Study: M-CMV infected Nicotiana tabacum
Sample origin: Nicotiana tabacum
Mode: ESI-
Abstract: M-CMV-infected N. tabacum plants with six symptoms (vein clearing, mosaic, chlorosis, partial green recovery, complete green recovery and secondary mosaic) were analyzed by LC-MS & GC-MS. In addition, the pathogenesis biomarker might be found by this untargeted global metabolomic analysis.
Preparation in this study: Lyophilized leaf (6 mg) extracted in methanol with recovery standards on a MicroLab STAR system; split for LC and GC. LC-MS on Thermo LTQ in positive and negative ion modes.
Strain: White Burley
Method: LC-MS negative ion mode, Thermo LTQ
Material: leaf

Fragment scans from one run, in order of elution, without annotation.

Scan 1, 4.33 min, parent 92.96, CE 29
strong [25-100%]: 92.77 | weak [0-5%]: 89.94	75.97

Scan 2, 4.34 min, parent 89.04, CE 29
strong [25-100%]: 88.77 | weak [0-5%]: 70.93

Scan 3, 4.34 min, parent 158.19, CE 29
strong [25-100%]: 158.03	157.22

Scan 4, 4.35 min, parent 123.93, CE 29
strong [25-100%]: 61.68	79.66	123.87 | medium [5-25%]: 104.90	59.85	91.66	90.92	103.79

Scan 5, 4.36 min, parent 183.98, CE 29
strong [25-100%]: 166.03	164.74	88.97	138.84	145.94 | medium [5-25%]: 155.03	120.96	146.93	139.96	119.81	124.01	132.90	92.57	91.85	152.97	89.77	91.00	145.01	115.92	140.99	121.88	114.61

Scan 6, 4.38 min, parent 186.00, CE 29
strong [25-100%]: 166.89	146.96	123.98	147.90	168.02	166.02	91.76	90.93 | medium [5-25%]: 92.80	146.02	124.99	115.76	121.90	122.92	140.94	149.04	116.75	134.89	89.92	155.02	165.28	153.84

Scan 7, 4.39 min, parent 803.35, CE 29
strong [25-100%]: 771.40 | medium [5-25%]: 772.40 | weak [0-5%]: 727.40

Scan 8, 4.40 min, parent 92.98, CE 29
strong [25-100%]: 92.75 | weak [0-5%]: 60.00	76.91

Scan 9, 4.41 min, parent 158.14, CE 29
strong [25-100%]: 158.02 | weak [0-5%]: 112.88

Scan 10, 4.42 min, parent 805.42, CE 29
strong [25-100%]: 772.37	771.30	773.34

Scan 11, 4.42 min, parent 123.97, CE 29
strong [25-100%]: 61.70	123.90	79.66	104.85 | medium [5-25%]: 59.73	78.95	90.84	91.85	103.83	92.75

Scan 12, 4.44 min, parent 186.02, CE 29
strong [25-100%]: 166.96	168.08	147.93	165.95	146.89	123.97	91.84 | medium [5-25%]: 92.94	90.89	124.91	123.01	121.78	115.81	116.78	154.94	146.02	140.92	134.95	149.00	153.90	89.92	89.12

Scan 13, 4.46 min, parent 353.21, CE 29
strong [25-100%]: 195.06	309.18	124.94 | medium [5-25%]: 137.08	150.98	291.25	239.01	221.04	153.11	335.23	310.23	203.18 | weak [0-5%]: 177.09	193.09

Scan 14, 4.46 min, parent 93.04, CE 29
strong [25-100%]: 92.74

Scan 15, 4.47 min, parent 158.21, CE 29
strong [25-100%]: 158.08 | weak [0-5%]: 112.99	111.87

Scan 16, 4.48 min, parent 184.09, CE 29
strong [25-100%]: 166.02	164.96	88.89	145.85 | medium [5-25%]: 138.88	140.87	147.02	91.88	120.76	164.07	154.95	184.16	90.90	115.90	119.83	123.68	89.91	114.92	92.97	144.84	134.87	167.05

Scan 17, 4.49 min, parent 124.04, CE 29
strong [25-100%]: 61.76	79.64	123.86	104.84 | medium [5-25%]: 61.09	59.64	90.82	105.84	103.95	96.80

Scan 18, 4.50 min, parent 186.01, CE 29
strong [25-100%]: 167.01	168.03	147.93	146.96	123.80	166.03	91.80	92.91 | medium [5-25%]: 121.91	125.00	90.83	148.92	115.80	145.88	140.95	116.91	186.08	135.85	122.91	89.87	134.89	154.97

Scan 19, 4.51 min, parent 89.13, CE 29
strong [25-100%]: 88.81 | medium [5-25%]: 87.96

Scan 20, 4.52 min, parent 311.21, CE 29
strong [25-100%]: 293.21	267.17 | medium [5-25%]: 294.23	268.21

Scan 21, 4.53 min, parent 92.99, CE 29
strong [25-100%]: 92.74 | weak [0-5%]: 71.98

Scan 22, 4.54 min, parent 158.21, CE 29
strong [25-100%]: 158.14 | weak [0-5%]: 114.91	112.87	138.85

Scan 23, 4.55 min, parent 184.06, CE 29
strong [25-100%]: 165.89	164.92	88.80	147.06	146.07	120.89	138.88 | medium [5-25%]: 140.02	140.93	152.93	154.85	123.95	119.77	90.93	89.80	92.89	163.99	122.90	91.78	133.81	144.96	110.79

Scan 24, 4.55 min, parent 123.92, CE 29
strong [25-100%]: 61.68	79.60	123.78 | medium [5-25%]: 104.74	59.85	90.89	92.87	103.88	91.91

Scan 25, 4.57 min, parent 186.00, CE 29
strong [25-100%]: 166.92	167.85	147.91	123.92	165.93	146.94	91.83	92.70 | medium [5-25%]: 124.99	122.94	115.71	141.06	145.90	90.71	122.02	116.95	165.28	89.84	135.89	148.84	93.78	134.78

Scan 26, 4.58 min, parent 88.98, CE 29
strong [25-100%]: 88.80 | medium [5-25%]: 87.93

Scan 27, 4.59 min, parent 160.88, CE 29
strong [25-100%]: 116.95	130.95	132.80	100.85	160.97	112.90	72.76	88.86	96.85	58.86 | medium [5-25%]: 142.65	116.22	114.90	82.80	98.89	84.59	129.92	74.85	70.78	124.76	80.79	98.28

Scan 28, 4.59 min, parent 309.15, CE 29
strong [25-100%]: 291.14 | medium [5-25%]: 170.99

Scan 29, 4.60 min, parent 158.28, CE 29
strong [25-100%]: 158.04 | weak [0-5%]: 114.76	111.91	129.02

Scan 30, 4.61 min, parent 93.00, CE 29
strong [25-100%]: 92.80 | weak [0-5%]: 73.89

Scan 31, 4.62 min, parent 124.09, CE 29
strong [25-100%]: 61.64	79.57	123.79 | medium [5-25%]: 104.73	103.79	90.73	105.90 | weak [0-5%]: 59.76

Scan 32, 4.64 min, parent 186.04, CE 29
strong [25-100%]: 166.97	165.96	168.03	123.92	146.91	147.95	90.85	121.60	92.79	122.89	91.77 | medium [5-25%]: 124.96	115.88	146.16	140.92	186.14	154.84	89.82	116.88	148.93	153.88	134.95

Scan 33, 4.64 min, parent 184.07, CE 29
strong [25-100%]: 165.90	164.99	88.78	145.89	146.78 | medium [5-25%]: 140.01	120.90	115.91	141.00	90.78	138.91	132.76	153.99	144.80	131.83	91.78	89.84	154.97	119.76	92.87	124.06	155.98

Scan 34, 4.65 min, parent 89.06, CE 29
strong [25-100%]: 88.72 | medium [5-25%]: 87.79

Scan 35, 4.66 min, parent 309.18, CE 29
strong [25-100%]: 291.23 | medium [5-25%]: 211.08

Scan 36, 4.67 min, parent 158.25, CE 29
strong [25-100%]: 158.06 | weak [0-5%]: 114.79	128.75	112.87

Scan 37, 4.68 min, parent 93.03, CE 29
strong [25-100%]: 92.78 | weak [0-5%]: 60.95	58.95

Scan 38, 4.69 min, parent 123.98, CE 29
strong [25-100%]: 61.64	79.65	123.88	104.78 | medium [5-25%]: 90.86	78.71	59.80	103.98	92.85

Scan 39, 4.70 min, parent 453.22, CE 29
strong [25-100%]: 291.15	273.12	435.38	178.77	438.28	142.78 | medium [5-25%]: 150.95	160.93	293.14	301.09	333.29	292.16	274.15	397.36	218.03	409.35	203.05	439.39 | weak [0-5%]: 148.87	453.42	275.22	294.20

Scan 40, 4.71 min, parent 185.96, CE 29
strong [25-100%]: 166.84	165.98	167.89	146.87	147.83	141.06	123.89	91.81 | medium [5-25%]: 90.77	92.84	122.93	145.93	124.95	121.90	115.84	148.98	135.92	186.08	153.90	154.99	116.91	89.96

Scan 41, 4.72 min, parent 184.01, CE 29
strong [25-100%]: 165.96	164.86	88.85	146.01	140.03	120.90	146.97 | medium [5-25%]: 139.01	154.84	140.97	90.89	91.94	119.79	89.90	170.76	152.81	123.89	121.87	114.79	144.90	153.82	115.84

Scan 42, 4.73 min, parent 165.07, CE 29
strong [25-100%]: 136.96	148.91	132.82	164.92	146.91	120.96	135.99	92.77	100.92 | medium [5-25%]: 74.76	149.88	133.97	73.83	102.01	60.86	118.02	131.92	146.12	86.79	102.88	99.89	121.96

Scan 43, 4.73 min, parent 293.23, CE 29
strong [25-100%]: 236.10	221.20

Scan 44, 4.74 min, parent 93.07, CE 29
strong [25-100%]: 92.79 | weak [0-5%]: 76.90

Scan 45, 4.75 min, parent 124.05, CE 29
strong [25-100%]: 123.80	61.83	79.60 | medium [5-25%]: 104.86	104.01	92.80	59.88	61.22	90.81	96.94	91.88

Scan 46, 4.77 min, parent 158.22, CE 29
strong [25-100%]: 158.10 | weak [0-5%]: 114.85	128.75	113.96	139.03	112.92

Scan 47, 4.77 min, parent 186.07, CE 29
strong [25-100%]: 166.91	167.90	148.00	146.87	123.91	165.82	91.69 | medium [5-25%]: 124.80	115.93	92.74	121.82	90.77	148.93	145.86	122.82	134.97	116.90	89.67	140.86	154.92	135.91	139.89

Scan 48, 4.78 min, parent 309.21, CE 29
strong [25-100%]: 291.17 | medium [5-25%]: 292.23	171.11	227.02	219.02 | weak [0-5%]: 273.07

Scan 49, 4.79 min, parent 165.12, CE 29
strong [25-100%]: 136.97	148.90	146.95	132.76	164.98	120.87	92.91	100.89 | medium [5-25%]: 135.91	74.79	73.85	86.81	133.98	101.89	135.18	99.85	148.16	118.02	149.91	60.66	137.90	121.74

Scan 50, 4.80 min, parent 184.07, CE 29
strong [25-100%]: 165.87	164.88	88.75	120.92	145.92 | medium [5-25%]: 140.91	146.85	154.95	89.70	90.74	92.87	139.01	132.89	139.99	170.87	120.18	138.33	91.87	115.92	151.90	154.06	153.02

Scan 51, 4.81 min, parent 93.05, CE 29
strong [25-100%]: 92.73 | weak [0-5%]: 61.91

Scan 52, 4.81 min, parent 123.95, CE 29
strong [25-100%]: 61.79	123.75	79.78 | medium [5-25%]: 79.16	104.90	90.74	91.86	103.87	59.78

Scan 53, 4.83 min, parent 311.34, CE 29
strong [25-100%]: 293.27 | medium [5-25%]: 171.00	292.44

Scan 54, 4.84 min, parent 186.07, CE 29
strong [25-100%]: 166.89	168.01	146.98	166.00	147.95	123.85	91.91	124.89 | medium [5-25%]: 115.81	122.76	90.81	92.86	116.88	121.85	149.05	140.97	146.00	154.89	89.91	153.96	135.00	156.03

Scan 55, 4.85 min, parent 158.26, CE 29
strong [25-100%]: 158.09 | medium [5-25%]: 114.70 | weak [0-5%]: 126.91	140.88	112.92	139.02

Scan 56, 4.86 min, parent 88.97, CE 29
strong [25-100%]: 88.74 | medium [5-25%]: 87.94

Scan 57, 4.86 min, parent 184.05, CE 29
strong [25-100%]: 165.88	164.73	88.75	145.81	146.83	140.00 | medium [5-25%]: 139.03	120.87	144.94	115.75	123.94	153.03	154.89	140.95	68.87	132.80	90.82	114.93	119.88	89.80	147.91	166.95

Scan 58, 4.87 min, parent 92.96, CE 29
strong [25-100%]: 92.76 | weak [0-5%]: 60.89	61.89	64.91

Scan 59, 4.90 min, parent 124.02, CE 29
strong [25-100%]: 61.75	79.62	123.86 | medium [5-25%]: 104.92	91.78	103.93 | weak [0-5%]: 92.70

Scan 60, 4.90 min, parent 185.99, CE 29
strong [25-100%]: 166.96	167.93	146.91	165.99	123.82	148.06	91.93 | medium [5-25%]: 92.90	124.91	145.94	148.98	90.80	122.95	121.87	140.85	116.87	115.80	165.34	135.89	89.84	134.80	154.90

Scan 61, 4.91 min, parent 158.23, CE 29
strong [25-100%]: 158.03 | weak [0-5%]: 114.82	113.01	138.97	128.97	111.90

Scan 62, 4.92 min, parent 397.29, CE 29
strong [25-100%]: 160.99	178.98	142.84 | medium [5-25%]: 118.85	130.94	379.29	148.78 | weak [0-5%]: 124.97	158.92

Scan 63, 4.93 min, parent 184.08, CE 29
strong [25-100%]: 165.94	88.84	164.89	145.97	139.81	138.88 | medium [5-25%]: 147.00	141.06	91.95	120.85	123.96	154.94	132.83	153.89	92.89	144.93	89.85	163.91	122.83	147.98	114.89	119.81
